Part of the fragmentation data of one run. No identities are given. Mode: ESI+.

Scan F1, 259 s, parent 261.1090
166.1654 21
169.0919 14
175.1030 3
221.0597 14
223.0961 18
227.1607 7
261.1122 100

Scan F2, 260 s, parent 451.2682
189.1282 13
227.1303 16
239.0904 13
245.1942 14
274.1565 13
292.1684 17
335.1366 16
336.2184 14
379.2147 14
415.2243 56
433.2688 14
449.1674 16
449.2430 50
451.2685 100

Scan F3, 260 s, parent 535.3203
101.0593 23
131.0901 27
166.0919 19
167.0710 33
195.1037 25
249.1470 22
251.1404 19
264.1098 26
330.1711 19
335.2008 21
519.3282 21
532.3138 25
533.3097 45
535.3237 100

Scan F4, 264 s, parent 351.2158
135.0589 12
151.1109 12
191.1444 11
192.9194 10
209.1121 17
235.0646 11
247.1259 10
248.1271 7
276.0762 12
291.1266 7
291.1560 17
326.2139 12
349.1998 23
351.2114 100

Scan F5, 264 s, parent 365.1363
173.0654 25
184.1215 17
191.0760 22
213.1015 16
230.0876 12
241.0464 17
242.1626 11
249.1200 11
251.1319 18
282.0918 18
319.1974 15
347.2248 14
350.0773 13
365.1335 100

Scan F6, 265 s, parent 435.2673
123.1145 12
129.0912 13
135.0765 12
153.0863 15
183.1005 11
195.0957 13
233.1210 12
236.0951 12
265.1096 13
277.1827 12
283.1444 11
420.2531 12
433.2534 58
435.2717 100

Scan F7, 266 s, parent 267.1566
95.0854 54
111.0760 62
124.0107 62
127.0741 100
171.1103 51
194.1143 40
209.0790 44
224.0668 51
231.1020 58
245.2059 20
249.1420 49
251.1347 50
251.1635 51

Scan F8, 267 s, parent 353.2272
91.0563 18
123.1170 25
125.0631 20
125.0920 20
163.1136 21
169.0555 18
210.0787 24
273.2265 22
299.0829 18
326.1003 23
332.2249 18
334.1843 18
351.2106 83
353.2289 100

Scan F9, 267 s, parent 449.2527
123.1121 56
173.0794 39
176.1567 48
183.1170 47
191.1078 47
215.1733 50
250.1598 46
261.1490 40
273.1318 41
273.1530 42
332.2207 43
345.0890 52
429.3128 40
447.2353 100

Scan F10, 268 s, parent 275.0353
100.9999 11
109.0615 10
109.1017 12
123.0208 72
137.0944 12
197.0957 16
199.0302 100
201.0233 10
201.0454 9
211.0050 10
219.0947 10
255.1469 9
256.2065 10
257.2491 14

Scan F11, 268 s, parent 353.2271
149.1310 17
169.0976 25
181.0838 17
193.1225 20
221.1133 26
224.1385 27
225.1873 17
233.2190 17
287.2221 22
307.2018 17
338.1994 20
351.1731 25
351.2114 100
353.2288 78

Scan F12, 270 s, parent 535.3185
167.1008 27
229.1539 30
291.1570 26
315.2050 32
323.1391 37
331.2344 26
333.1796 37
363.2227 40
387.1641 33
487.1582 27
501.3255 27
517.3063 29
533.3093 100
533.3578 33

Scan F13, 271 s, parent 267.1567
85.0618 100
89.0590 74
111.0822 81
133.0993 80
169.0312 39
173.0904 85
233.2280 46
244.9135 46

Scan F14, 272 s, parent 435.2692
152.0688 9
154.9986 6
173.0594 11
176.0805 7
177.0888 6
215.1800 6
228.9961 6
235.1213 6
236.1115 5
247.1315 6
279.2248 6
299.1117 6
433.2486 14
435.2737 100

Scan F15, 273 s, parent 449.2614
121.0349 8
139.0491 8
142.1017 8
166.0935 6
225.1136 5
235.1159 10
311.2264 8
405.2697 7
408.1516 6
411.2591 5
433.2610 7
445.2073 6
447.2455 11
449.2625 100

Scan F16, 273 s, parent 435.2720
200.0392 5
212.0378 6
229.1467 7
230.0076 5
230.1329 5
248.2092 5
279.1573 5
306.9210 5
319.1966 10
416.2586 6
417.2523 9
433.2534 9
433.2920 6
435.2679 100

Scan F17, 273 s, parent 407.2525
139.0480 20
139.1099 13
195.0605 11
215.1899 14
291.1494 11
291.1898 10
293.1920 18
331.1583 10
333.2014 13
372.2440 10
387.1935 12
387.2648 20
391.2160 14
407.2548 100

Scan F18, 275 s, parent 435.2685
167.1061 5
197.1169 7
201.0183 6
205.0834 5
207.1031 4
239.1724 5
249.1385 4
289.0680 4
319.1777 5
391.1868 5
417.2682 6
418.2701 6
433.2525 9
435.2664 100

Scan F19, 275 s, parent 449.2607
110.0703 60
227.1342 67
229.0686 52
233.0918 68
249.0808 55
252.9615 55
263.1309 61
263.1777 55
295.2175 52
317.1335 50
328.1506 52
391.2467 52
429.2436 56
430.2486 100

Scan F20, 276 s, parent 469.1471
91.0527 7
147.0402 5
154.0876 5
166.0911 7
169.0785 5
173.0969 5
209.1163 8
227.1306 7
267.1743 5
283.1589 5
354.2370 6
451.2404 6
467.2705 7
469.1474 100

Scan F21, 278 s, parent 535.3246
179.1089 30
184.0765 57
217.1236 33
240.2355 98
243.0994 29
333.1971 22
365.2758 45
373.2594 23
385.1640 32
399.2574 24
459.2714 23
515.2904 27
533.3064 53
535.3221 100

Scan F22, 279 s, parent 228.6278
93.0684 19
125.1342 13
165.1299 64
166.1303 11
170.0564 6
175.1103 15
183.1346 24
193.1228 100
194.1299 14
205.0134 8
210.1511 16
211.1294 73
227.1253 16

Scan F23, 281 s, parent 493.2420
97.0601 12
127.0755 12
143.1052 21
182.9879 12
184.0659 11
201.1233 11
235.1278 12
249.1100 30
343.0919 12
450.0482 11
473.2557 13
490.2887 10
491.2527 16
493.2408 100

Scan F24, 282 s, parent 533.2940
104.1085 13
177.0912 7
184.0748 25
249.1474 9
253.1562 7
265.1410 7
335.2195 8
351.2173 7
419.2386 15
434.2632 7
518.3203 8
519.3004 7
531.2824 15
533.2944 100

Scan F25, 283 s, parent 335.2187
111.0785 3
160.0815 3
167.0644 2
174.9950 2
176.0654 2
178.0296 3
225.1089 3
245.1905 3
275.1624 2
284.0693 2
309.0932 2
314.1402 1
318.2596 2
335.2172 100

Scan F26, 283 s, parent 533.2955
81.0342 9
189.1358 14
191.1474 12
225.1143 9
240.0866 8
245.1244 9
253.1414 8
319.1475 9
328.9683 10
335.1705 9
375.2136 9
419.2341 20
497.3294 8
533.2949 100

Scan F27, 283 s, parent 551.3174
125.0995 38
145.1251 32
173.0930 29
251.1680 35
271.2219 26
303.1996 25
304.1556 25
334.1412 32
337.1044 36
445.2144 30
548.3467 26
549.2994 100
549.3760 38
551.3198 94

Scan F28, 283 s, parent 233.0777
99.9891 19
105.0334 17
121.0621 29
157.0962 22
209.0156 16
212.9490 16
233.0753 100

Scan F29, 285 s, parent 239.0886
85.1030 26
103.9792 6
105.0298 17
137.0930 23
163.0819 12
164.0743 9
202.0511 17
234.0668 5
239.0910 100

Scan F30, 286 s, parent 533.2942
104.1037 14
132.0993 14
209.1138 18
251.1253 13
293.1638 14
309.1655 25
355.6628 15
361.2411 16
393.2336 19
430.9119 14
518.3155 14
531.3141 14
531.3591 14
533.3016 100

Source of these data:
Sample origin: Homo sapiens
Instrument: maXis
Study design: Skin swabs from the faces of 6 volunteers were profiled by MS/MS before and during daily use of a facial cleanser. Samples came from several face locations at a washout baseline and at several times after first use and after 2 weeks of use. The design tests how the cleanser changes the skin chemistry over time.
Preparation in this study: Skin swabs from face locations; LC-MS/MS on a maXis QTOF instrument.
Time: end of washout, week 4
Material: facial skin swab
Treatment: no cleanser (washout, water only)
Project: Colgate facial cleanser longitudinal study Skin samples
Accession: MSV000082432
